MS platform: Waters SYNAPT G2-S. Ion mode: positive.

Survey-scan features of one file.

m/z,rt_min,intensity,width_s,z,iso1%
94.957,1.55,2.5e2,10,-,-
498.143,1.55,2.0e2,12,-,-
114.959,1.59,4.4e2,13,-,-
99.961,1.59,3.4e2,24,-,-
179.058,1.59,3.2e2,43,-,-
149.018,1.59,3.2e2,18,-,-
87.026,1.59,1.9e2,15,-,-
180.968,1.59,1.2e2,15,-,-
209.922,1.62,4.0e2,31,-,-
166.952,1.62,4.0e2,40,-,-
109.962,1.62,3.2e2,27,-,-
60.979,1.62,1.2e2,15,-,-
127.949,1.65,3.8e2,13,-,-
246.860,1.65,3.3e2,35,-,-
112.964,1.65,2.4e2,26,-,-
193.921,1.65,2.0e2,20,-,-
88.973,1.68,2.1e2,34,-,-
133.921,1.68,2.1e2,36,-,-
218.863,1.68,1.8e2,17,-,-
242.075,1.74,6.0e2,17,-,-
134.935,1.74,4.4e2,20,-,-
98.962,1.74,3.1e2,26,-,-
272.876,1.74,2.9e2,22,-,-
168.009,1.74,1.8e2,39,-,-
92.959,1.77,2.3e2,28,-,-
120.004,1.77,2.2e2,66,-,-
126.964,1.80,4.3e2,27,-,-
138.958,1.80,3.8e2,13,-,-
116.969,1.80,3.3e2,13,-,-
170.090,1.80,2.6e2,26,-,-
101.957,1.80,1.5e2,32,-,-
96.964,1.80,1.5e2,26,-,-
182.956,1.83,5.2e2,10,-,-
94.958,1.83,2.8e2,5,-,-
130.001,1.83,2.7e2,28,-,-
161.007,1.83,2.7e2,11,-,-
114.963,1.83,2.6e2,12,-,-
236.934,1.83,1.5e2,13,-,-
197.122,1.87,3.0e2,10,-,-
152.973,1.87,2.4e2,24,-,-
173.925,1.87,2.0e2,17,-,-
172.970,1.87,1.9e2,35,-,-
110.002,1.87,1.9e2,23,-,-
81.943,1.87,1.6e2,15,-,-
167.911,1.87,1.1e2,15,-,-
140.995,1.89,4.4e2,36,-,-
95.966,1.89,3.7e2,33,-,-
284.235,1.89,3.7e2,36,-,-
124.949,1.89,2.1e2,25,-,-
207.981,1.89,2.0e2,24,-,-
392.815,1.89,1.7e2,21,-,-
201.881,1.89,1.6e2,11,-,-
189.932,1.89,9.5e1,13,-,-
105.948,1.94,1.0e2,13,-,-
194.111,1.96,5.8e2,14,-,-
140.960,1.96,3.9e2,10,-,-
111.961,1.96,3.8e2,10,-,-
184.880,1.96,2.0e2,42,-,-
154.977,1.98,4.7e2,10,-,-
109.962,1.98,3.5e2,9,-,-
191.914,1.98,2.4e2,11,-,-
118.079,1.98,1.6e2,19,-,-
213.884,1.98,1.6e2,13,-,-
228.228,1.98,1.2e2,31,-,-
89.933,1.98,1.0e2,9,-,-
192.934,2.00,4.8e2,22,-,-
136.914,2.00,4.0e2,5,-,-
193.925,2.02,3.7e2,23,-,-
158.967,2.02,2.8e2,17,-,-
155.969,2.02,2.1e2,22,-,-
246.856,2.04,3.7e2,6,-,-
100.924,2.04,3.2e2,21,-,-
312.327,2.04,1.4e2,19,-,-
150.910,2.04,1.4e2,11,-,-
114.957,2.06,4.2e2,10,-,-
161.005,2.06,3.9e2,30,-,-
184.987,2.06,3.8e2,16,-,-
86.011,2.06,2.9e2,10,-,-
182.024,2.06,1.8e2,11,-,-
182.981,2.06,1.7e2,14,-,-
92.992,2.06,1.4e2,14,-,-
413.277,2.06,1.2e2,10,-,-
194.001,2.09,2.5e2,12,-,-
258.884,2.09,2.0e2,14,-,-
114.977,2.09,1.4e2,27,-,-
280.872,2.14,1.9e2,11,-,-
214.137,2.14,1.9e2,12,-,-
174.121,2.14,1.7e2,11,-,-
168.949,2.16,3.2e2,20,-,-
163.033,2.16,2.0e2,16,-,-
98.979,2.16,1.8e2,20,-,-
156.039,2.16,1.8e2,9,-,-
162.931,2.16,1.8e2,10,-,-
250.951,2.16,1.7e2,13,-,-
116.021,2.16,1.7e2,18,-,-
181.117,2.16,1.5e2,13,-,-
130.001,2.18,2.6e2,18,-,-
112.960,2.18,2.3e2,13,-,-
93.967,2.18,2.3e2,8,-,-
151.914,2.18,1.7e2,14,-,-
118.018,2.18,1.6e2,9,-,-
142.953,2.20,2.0e2,20,-,-
141.931,2.20,1.9e2,12,-,-
170.089,2.20,1.8e2,17,-,-
187.121,2.20,1.8e2,9,-,-
238.892,2.20,1.6e2,12,-,-
103.949,2.20,1.3e2,11,-,-
145.028,2.22,3.1e2,9,-,-
201.884,2.22,2.9e2,4,-,-
241.881,2.22,2.6e2,48,-,-
223.903,2.22,1.9e2,28,-,-
279.863,2.22,1.6e2,30,-,-
133.058,2.22,1.6e2,15,-,-
250.115,2.22,1.4e2,18,-,-
226.101,2.24,2.0e2,24,-,-
138.983,2.24,1.7e2,35,-,-
140.968,2.24,1.4e2,6,-,-
185.001,2.24,1.3e2,13,-,-
98.964,2.26,4.0e2,5,-,-
112.963,2.26,3.9e2,8,-,-
182.958,2.26,3.4e2,12,-,-
195.904,2.26,3.0e2,12,-,-
200.139,2.28,4.6e2,19,-,-
214.912,2.28,4.1e2,34,-,-
114.960,2.28,3.6e2,26,-,-
167.025,2.28,1.7e2,20,-,-
174.123,2.28,1.7e2,15,-,-
86.946,2.28,1.5e2,13,-,-
89.063,2.28,1.2e2,9,-,-
190.933,2.31,2.0e2,12,-,-
138.954,2.31,1.6e2,13,-,-
110.002,2.35,2.7e2,7,-,-
180.943,2.35,2.2e2,14,-,-
207.979,2.35,1.8e2,12,-,-
260.935,2.35,1.5e2,8,-,-
347.819,2.35,1.4e2,8,-,-
140.996,2.38,4.7e2,19,-,-
95.967,2.38,3.8e2,11,-,-
280.869,2.38,1.7e2,14,-,-
131.996,2.38,1.7e2,12,-,-
166.989,2.38,1.6e2,13,-,-
154.973,2.38,1.6e2,11,-,-
111.961,2.40,4.5e2,27,-,-
78.977,2.40,3.2e2,14,-,-
268.912,2.40,2.3e2,6,-,-
116.022,2.40,2.1e2,36,-,-
199.144,2.40,1.9e2,15,-,-
192.935,2.41,4.4e2,12,-,-
124.949,2.41,1.5e2,12,-,-
201.881,2.41,1.4e2,15,-,-
100.950,2.43,5.8e2,10,-,-
229.137,2.43,4.7e2,5,-,-
139.957,2.43,3.7e2,6,-,-
301.073,2.43,2.2e2,34,-,-
184.879,2.43,1.4e2,18,-,-
140.960,2.45,4.8e2,6,-,-
199.175,2.45,3.3e2,23,-,-
168.008,2.45,2.7e2,11,-,-
209.976,2.45,2.4e2,35,-,-
142.952,2.45,2.4e2,16,-,-
177.942,2.45,2.2e2,36,-,-
219.169,2.45,1.7e2,11,-,-
116.924,2.45,1.3e2,17,-,-
118.078,2.47,2.7e2,13,-,-
194.109,2.47,2.4e2,14,-,-
172.971,2.47,2.2e2,30,-,-
86.946,2.47,2.1e2,3,-,-
162.931,2.47,1.8e2,11,-,-
92.993,2.47,1.6e2,15,-,-
254.868,2.47,9.9e1,8,-,-
177.122,2.49,2.8e2,13,-,-
413.270,2.49,2.5e2,13,-,-
154.983,2.49,2.3e2,8,-,-
98.966,2.49,2.2e2,12,-,-
208.939,2.49,1.8e2,9,-,-
142.958,2.50,2.9e2,10,-,-
190.928,2.50,2.8e2,10,-,-
187.120,2.50,2.2e2,14,-,-
114.957,2.52,2.4e2,7,-,-
168.951,2.52,2.2e2,6,-,-
214.135,2.52,1.9e2,13,-,-
151.916,2.52,1.8e2,21,-,-
88.005,2.52,1.7e2,8,-,-
70.935,2.52,1.4e2,11,-,-
126.965,2.56,5.2e2,5,-,-
284.236,2.56,4.6e2,14,-,-
172.127,2.56,2.7e2,26,-,-
92.959,2.56,2.1e2,45,-,-
150.907,2.56,1.6e2,20,-,-
173.072,2.57,3.9e2,20,-,-
268.908,2.57,2.9e2,16,-,-
179.983,2.57,1.6e2,8,-,-
158.955,2.57,1.3e2,13,-,-
193.925,2.59,6.1e2,16,-,-
114.960,2.59,2.9e2,9,-,-
140.964,2.59,2.7e2,10,-,-
272.877,2.59,2.0e2,29,-,-
105.027,2.59,1.9e2,11,-,-
260.935,2.59,1.8e2,17,-,-
250.953,2.59,1.4e2,13,-,-
